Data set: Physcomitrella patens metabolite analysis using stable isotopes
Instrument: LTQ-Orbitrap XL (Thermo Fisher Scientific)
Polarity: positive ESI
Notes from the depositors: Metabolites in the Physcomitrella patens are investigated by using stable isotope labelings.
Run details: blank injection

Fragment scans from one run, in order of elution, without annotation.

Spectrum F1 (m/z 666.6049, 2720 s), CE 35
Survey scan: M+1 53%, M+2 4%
{"peak_mz": [200.167, 348.139, 356.068, 393.074, 404.221, 458.303, 480.413, 500.982, 506.460, 510.278, 523.169, 525.199, 537.568, 553.717, 567.288, 576.974, 603.584, 607.159, 609.296, 610.009, 617.631, 624.754, 625.495, 630.372, 637.112, 647.445, 648.643, 650.397],
 "relInt": [4, 4, 10, 6, 9, 18, 8, 6, 5, 13, 24, 9, 11, 9, 24, 5, 6, 24, 14, 12, 6, 19, 14, 12, 26, 15, 100, 5]}

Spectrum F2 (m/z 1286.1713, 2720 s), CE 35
{"peak_mz": [786.069, 1204.947, 1267.896],
 "relInt": [39, 100, 92]}

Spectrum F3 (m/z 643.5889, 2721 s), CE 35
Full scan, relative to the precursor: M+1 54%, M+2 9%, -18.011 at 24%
{"peak_mz": [264.796, 371.845, 374.966, 407.397, 415.400, 455.981, 469.331, 473.214, 497.385, 527.673, 531.343, 559.398, 561.161, 563.583, 585.493, 593.898, 594.703, 597.172, 600.013, 604.914, 605.918, 608.730, 612.234, 614.697, 622.708, 625.265, 626.261, 627.119],
 "relInt": [15, 25, 20, 15, 22, 12, 16, 21, 12, 10, 37, 9, 11, 14, 23, 32, 12, 13, 15, 12, 11, 21, 36, 26, 10, 100, 69, 13]}

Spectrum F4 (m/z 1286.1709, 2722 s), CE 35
{"peak_mz": [1029.657, 1204.389, 1207.437],
 "relInt": [72, 100, 94]}

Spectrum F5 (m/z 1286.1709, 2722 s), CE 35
{"peak_mz": [425.293],
 "relInt": [100]}

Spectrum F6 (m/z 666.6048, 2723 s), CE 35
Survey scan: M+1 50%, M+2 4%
{"peak_mz": [269.898, 298.171, 371.768, 374.840, 398.392, 422.313, 438.313, 465.058, 492.416, 496.732, 520.676, 523.372, 554.404, 567.510, 591.330, 599.143, 603.499, 606.382, 609.130, 610.311, 616.916, 620.500, 625.812, 648.500, 649.477, 650.377, 651.589, 657.182],
 "relInt": [17, 19, 27, 22, 18, 21, 20, 20, 23, 45, 33, 16, 61, 20, 21, 24, 55, 33, 36, 83, 51, 45, 28, 100, 77, 27, 16, 59]}

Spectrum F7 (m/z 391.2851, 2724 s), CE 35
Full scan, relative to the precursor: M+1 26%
{"peak_mz": [149.066, 166.994, 259.913, 278.949, 369.771],
 "relInt": [100, 22, 5, 36, 3]}

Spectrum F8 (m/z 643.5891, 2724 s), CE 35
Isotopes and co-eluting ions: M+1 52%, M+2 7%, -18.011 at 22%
{"peak_mz": [249.271, 270.883, 302.728, 345.076, 393.294, 409.394, 416.438, 419.347, 427.394, 433.449, 447.114, 479.410, 503.463, 513.152, 531.561, 545.496, 549.227, 563.497, 594.335, 597.392, 599.281, 600.562, 607.257, 608.097, 608.889, 625.370, 626.409, 627.201],
 "relInt": [8, 11, 6, 15, 14, 6, 8, 6, 6, 9, 15, 7, 9, 9, 21, 27, 11, 7, 15, 6, 10, 24, 14, 17, 10, 100, 24, 14]}

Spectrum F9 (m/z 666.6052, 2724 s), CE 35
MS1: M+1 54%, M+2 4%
{"peak_mz": [225.125, 267.112, 270.329, 324.386, 415.814, 433.369, 448.468, 494.431, 499.473, 500.433, 507.401, 554.387, 594.400, 599.512, 603.174, 609.400, 610.413, 615.332, 617.624, 630.516, 631.144, 638.642, 643.908, 647.525, 648.490, 649.270, 651.286, 656.981],
 "relInt": [10, 13, 13, 9, 15, 15, 17, 10, 12, 19, 18, 33, 16, 13, 23, 24, 11, 17, 12, 12, 22, 14, 20, 44, 100, 14, 12, 11]}

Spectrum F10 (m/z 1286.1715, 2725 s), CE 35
{"peak_mz": [992.292, 996.536, 1020.036, 1071.292],
 "relInt": [15, 100, 39, 27]}

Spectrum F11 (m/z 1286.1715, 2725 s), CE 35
{"peak_mz": [439.469, 786.115, 903.347],
 "relInt": [38, 55, 100]}

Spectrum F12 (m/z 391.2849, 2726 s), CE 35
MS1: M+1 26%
{"peak_mz": [149.084, 166.982, 259.013, 259.988, 278.862],
 "relInt": [100, 22, 2, 6, 34]}
